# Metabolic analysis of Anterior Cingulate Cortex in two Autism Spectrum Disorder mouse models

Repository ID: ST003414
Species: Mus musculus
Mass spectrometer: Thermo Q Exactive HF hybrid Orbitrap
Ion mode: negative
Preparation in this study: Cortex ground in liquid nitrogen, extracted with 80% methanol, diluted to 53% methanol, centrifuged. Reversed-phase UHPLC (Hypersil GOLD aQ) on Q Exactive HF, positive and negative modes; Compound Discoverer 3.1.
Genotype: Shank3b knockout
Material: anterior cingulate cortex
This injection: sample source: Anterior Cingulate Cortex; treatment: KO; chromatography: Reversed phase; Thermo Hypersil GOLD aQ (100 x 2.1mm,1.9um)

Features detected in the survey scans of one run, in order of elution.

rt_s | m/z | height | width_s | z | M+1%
814 | 436.1677 | 2.6e5 | 4 | - | -
814 | 435.1701 | 2.2e5 | 4 | - | -
814 | 116.9516 | 1.6e5 | 16 | - | -
814 | 519.0798 | 1.6e5 | 4 | - | -
814 | 641.4293 | 1.4e5 | 4 | - | -
814 | 447.2554 | 1.1e5 | 3 | - | -
814 | 317.2131 | 9.7e5 | 4 | 1 | 19
814 | 257.2282 | 1.6e5 | 3 | - | -
814 | 348.2766 | 1.3e5 | 7 | - | -
815 | 267.1972 | 5.2e5 | 5 | - | -
815 | 381.3474 | 2.5e5 | 15 | - | -
815 | 396.1861 | 1.4e5 | 6 | - | -
816 | 296.2602 | 6.4e5 | 7 | 1 | 23
816 | 211.1709 | 5.2e5 | 8 | - | -
816 | 274.8770 | 3.1e5 | 108 | - | -
816 | 287.2237 | 2.6e5 | 4 | - | -
816 | 278.2496 | 2.6e5 | 8 | - | -
816 | 820.3613 | 2.5e5 | 5 | 2 | 79
816 | 494.2905 | 2.3e5 | 6 | - | -
816 | 234.8205 | 1.5e5 | 113 | - | -
816 | 440.1932 | 1.4e5 | 6 | - | -
817 | 496.1117 | 3.1e5 | 5 | 1 | 39
817 | 363.0800 | 2.8e5 | 4 | - | -
817 | 347.1515 | 1.8e5 | 3 | - | -
817 | 393.1789 | 1.8e5 | 9 | - | -
817 | 350.0529 | 1.6e5 | 106 | - | -
817 | 115.9235 | 4.7e5 | 6 | - | -
817 | 309.1540 | 2.0e5 | 18 | - | -
818 | 521.3713 | 8.4e5 | 4 | 1 | 33
818 | 321.2443 | 4.8e5 | 9 | 1 | 28
818 | 281.1742 | 4.7e5 | 4 | - | -
818 | 221.1554 | 4.2e5 | 6 | - | -
818 | 375.1331 | 3.1e5 | 4 | - | -
818 | 299.2235 | 2.8e5 | 5 | - | -
818 | 150.0240 | 1.8e5 | 131 | - | -
818 | 305.1957 | 1.7e5 | 4 | - | -
818 | 596.3588 | 1.4e5 | 3 | - | -
818 | 261.1886 | 1.3e5 | 4 | - | -
819 | 376.1305 | 3.3e5 | 3 | - | -
819 | 235.1711 | 3.0e5 | 4 | - | -
819 | 381.0750 | 2.3e5 | 9 | - | -
819 | 299.0962 | 1.8e5 | 3 | - | -
819 | 471.3354 | 2.8e5 | 6 | 1 | 28
820 | 255.1972 | 7.1e5 | 3 | 1 | 13
820 | 237.1867 | 6.8e5 | 4 | 1 | 18
820 | 311.2237 | 5.3e5 | 5 | 1 | 22
820 | 149.0247 | 3.1e5 | 134 | - | -
820 | 293.2132 | 2.9e5 | 5 | - | -
820 | 310.2397 | 2.0e5 | 18 | - | -
820 | 397.1701 | 1.4e5 | 4 | - | -
820 | 455.3040 | 1.3e5 | 6 | - | -
821 | 285.2443 | 3.7e5 | 4 | - | -
821 | 327.1647 | 1.4e5 | 10 | - | -
821 | 313.1488 | 1.1e5 | 5 | - | -
822 | 294.2447 | 8.3e5 | 5 | 1 | 20
822 | 354.2659 | 8.2e5 | 5 | 1 | 25
822 | 116.9316 | 1.7e5 | 2 | - | -
823 | 309.1750 | 2.1e5 | 4 | - | -
823 | 439.3440 | 1.1e5 | 5 | - | -
824 | 115.8988 | 3.5e5 | 10 | - | -
824 | 315.2550 | 2.1e5 | 4 | - | -
824 | 381.3402 | 1.5e5 | 5 | - | -
824 | 478.2954 | 1.2e5 | 3 | - | -
825 | 257.2129 | 9.9e5 | 3 | 1 | 16
825 | 381.0820 | 3.3e5 | 29 | - | -
825 | 149.0101 | 1.1e6 | 4 | - | -
825 | 357.2851 | 6.2e5 | 6 | 1 | 11
825 | 429.2769 | 3.5e5 | 4 | - | -
825 | 278.2497 | 2.9e5 | 6 | 1 | 24
826 | 654.4216 | 2.8e5 | 6 | 1 | 33
826 | 166.0411 | 1.5e5 | 4 | - | -
827 | 287.2235 | 1.8e5 | 5 | - | -
827 | 285.9569 | 1.1e5 | 78 | - | -
828 | 525.6670 | 2.7e5 | 6 | 2 | 48
828 | 321.1846 | 2.0e5 | 12 | - | -
828 | 297.0480 | 1.7e5 | 5 | - | -
828 | 540.3783 | 1.3e5 | 4 | - | -
828 | 381.1775 | 1.2e5 | 10 | - | -
828 | 345.2445 | 3.1e5 | 6 | - | -
828 | 640.4053 | 1.3e5 | 6 | - | -
829 | 1216.1697 | 2.9e5 | 5 | - | -
829 | 850.9165 | 2.2e5 | 5 | - | -
829 | 1064.5217 | 1.4e5 | 7 | - | -
829 | 324.2016 | 1.1e5 | 9 | - | -
829 | 945.4616 | 1.1e5 | 5 | 3 | 266
829 | 1064.2736 | 3.4e5 | 5 | - | -
829 | 311.2600 | 3.1e5 | 16 | - | -
829 | 1063.8994 | 2.5e5 | 5 | 2 | 90
829 | 398.2674 | 1.7e5 | 3 | - | -
829 | 1063.7697 | 1.5e5 | 5 | - | -
829 | 291.1976 | 1.2e5 | 5 | - | -
830 | 301.2182 | 4.7e5 | 4 | - | -
830 | 234.1506 | 2.9e5 | 5 | - | -
830 | 1216.3120 | 2.4e5 | 5 | - | -
830 | 1216.0252 | 2.3e5 | 4 | - | -
830 | 1216.5994 | 2.3e5 | 6 | - | -
830 | 323.2602 | 2.2e5 | 5 | - | -
830 | 946.0184 | 2.2e5 | 9 | - | -
830 | 1064.6489 | 1.5e5 | 4 | - | -
830 | 952.2322 | 1.4e5 | 6 | - | -
830 | 264.1975 | 1.3e5 | 18 | - | -
830 | 1216.7424 | 1.1e5 | 5 | - | -
830 | 1428.6857 | 1.1e5 | 4 | - | -
831 | 293.2132 | 6.6e5 | 5 | - | -
831 | 1064.1469 | 3.1e5 | 7 | - | -
831 | 1064.0221 | 3.1e5 | 6 | - | -
831 | 1216.4552 | 2.2e5 | 4 | - | -
831 | 945.5736 | 2.1e5 | 9 | 3 | 140
831 | 237.1867 | 2.1e5 | 5 | - | -
831 | 1419.0307 | 1.8e5 | 8 | - | -
831 | 851.2162 | 1.7e5 | 5 | - | -
831 | 1419.1958 | 1.5e5 | 5 | - | -
831 | 851.0160 | 1.4e5 | 5 | - | -
831 | 1071.3863 | 1.2e5 | 6 | - | -
832 | 314.2342 | 4.5e5 | 5 | - | -
832 | 945.6854 | 2.6e5 | 6 | - | -
832 | 307.1955 | 2.0e5 | 27 | - | -
832 | 1071.5147 | 1.6e5 | 6 | - | -
833 | 347.2602 | 7.3e5 | 8 | 1 | 26
834 | 243.1971 | 1.1e6 | 4 | 1 | 15
834 | 381.3422 | 3.3e5 | 10 | - | -
834 | 643.2905 | 1.7e5 | 3 | - | -
835 | 115.9231 | 4.2e5 | 7 | - | -
835 | 334.2064 | 1.9e5 | 3 | - | -
836 | 393.1727 | 4.5e5 | 5 | 1 | 23
836 | 412.3193 | 2.2e5 | 5 | - | -
836 | 427.0896 | 2.0e5 | 5 | - | -
836 | 488.1305 | 1.7e5 | 7 | - | -
836 | 365.1788 | 1.7e5 | 3 | - | -
836 | 645.3280 | 1.5e5 | 3 | - | -
836 | 465.1035 | 1.5e5 | 4 | - | -
836 | 487.1320 | 1.3e5 | 3 | - | -
836 | 511.0211 | 1.3e5 | 3 | - | -
836 | 633.3698 | 1.2e5 | 3 | - | -
836 | 341.2132 | 6.2e5 | 4 | 1 | 27
836 | 281.2128 | 3.3e5 | 6 | - | -
836 | 517.3550 | 2.7e5 | 5 | - | -
837 | 257.2128 | 6.0e5 | 5 | - | -
837 | 323.1985 | 1.8e5 | 23 | - | -
837 | 341.1799 | 1.7e5 | 4 | - | -
837 | 481.3005 | 1.6e5 | 3 | - | -
837 | 239.0343 | 1.4e5 | 110 | - | -
837 | 306.9080 | 1.2e5 | 4 | - | -
838 | 327.1646 | 7.7e5 | 5 | 1 | 19
838 | 313.2394 | 4.9e5 | 5 | - | -
838 | 471.3352 | 3.3e5 | 6 | 1 | 38
838 | 397.1698 | 1.6e5 | 4 | - | -
838 | 619.4453 | 1.6e5 | 6 | - | -
839 | 283.2287 | 6.0e5 | 6 | - | -
839 | 375.0949 | 4.2e5 | 5 | - | -
839 | 381.0787 | 4.2e5 | 12 | - | -
839 | 284.2240 | 3.7e5 | 5 | - | -
839 | 630.3887 | 3.5e5 | 4 | - | -
839 | 315.2549 | 3.4e5 | 4 | - | -
839 | 115.9173 | 1.5e5 | 11 | - | -
839 | 535.3873 | 1.2e5 | 4 | - | -
840 | 263.2023 | 4.4e5 | 5 | - | -
840 | 369.1381 | 2.7e5 | 4 | - | -
840 | 591.4138 | 2.0e5 | 4 | - | -
840 | 225.2231 | 2.0e5 | 5 | - | -
840 | 669.4588 | 1.6e5 | 5 | - | -
840 | 321.0930 | 1.1e5 | 23 | - | -
841 | 305.1801 | 1.7e5 | 4 | - | -
842 | 421.2272 | 4.1e5 | 4 | - | -
842 | 383.1939 | 3.0e5 | 10 | - | -
842 | 115.9165 | 2.0e5 | 41 | - | -
843 | 498.1539 | 8.8e5 | 48 | 1 | 44
843 | 287.2236 | 6.6e5 | 4 | - | -
843 | 115.9231 | 4.8e5 | 4 | - | -
843 | 340.2498 | 2.6e5 | 5 | - | -
843 | 116.9516 | 1.6e5 | 29 | - | -
843 | 444.0678 | 1.4e5 | 50 | - | -
843 | 115.0769 | 1.3e5 | 38 | - | -
844 | 321.2211 | 4.2e5 | 5 | - | -
844 | 361.1882 | 2.8e5 | 5 | - | -
844 | 115.9256 | 2.0e5 | 18 | - | -
844 | 235.1710 | 1.2e5 | 6 | - | -
845 | 790.5633 | 1.1e6 | 50 | - | -
845 | 301.1670 | 9.7e5 | 6 | - | -
845 | 360.2224 | 6.8e5 | 5 | - | -
845 | 321.2109 | 5.0e5 | 6 | - | -
845 | 325.2755 | 2.7e5 | 9 | - | -
845 | 371.3176 | 1.5e5 | 4 | - | -
846 | 319.1957 | 8.8e5 | 5 | - | -
846 | 541.1795 | 5.9e5 | 5 | - | -
846 | 345.2443 | 2.2e5 | 5 | - | -
846 | 419.1231 | 1.9e5 | 8 | - | -
846 | 381.1773 | 1.8e5 | 13 | - | -
846 | 367.2864 | 1.6e5 | 6 | - | -
847 | 381.0864 | 3.6e5 | 9 | - | -
847 | 116.9072 | 1.4e5 | 6 | - | -
848 | 384.3127 | 3.7e5 | 10 | - | -
848 | 331.2502 | 3.2e5 | 4 | - | -
848 | 585.2062 | 3.1e5 | 5 | - | -
848 | 319.2289 | 5.1e5 | 5 | - | -
848 | 890.5947 | 3.5e5 | 51 | 1 | 61
848 | 321.1848 | 3.1e5 | 13 | - | -
849 | 481.2585 | 7.7e5 | 5 | - | -
850 | 617.3594 | 9.3e5 | 4 | 1 | 32
850 | 283.2285 | 6.1e5 | 6 | - | -
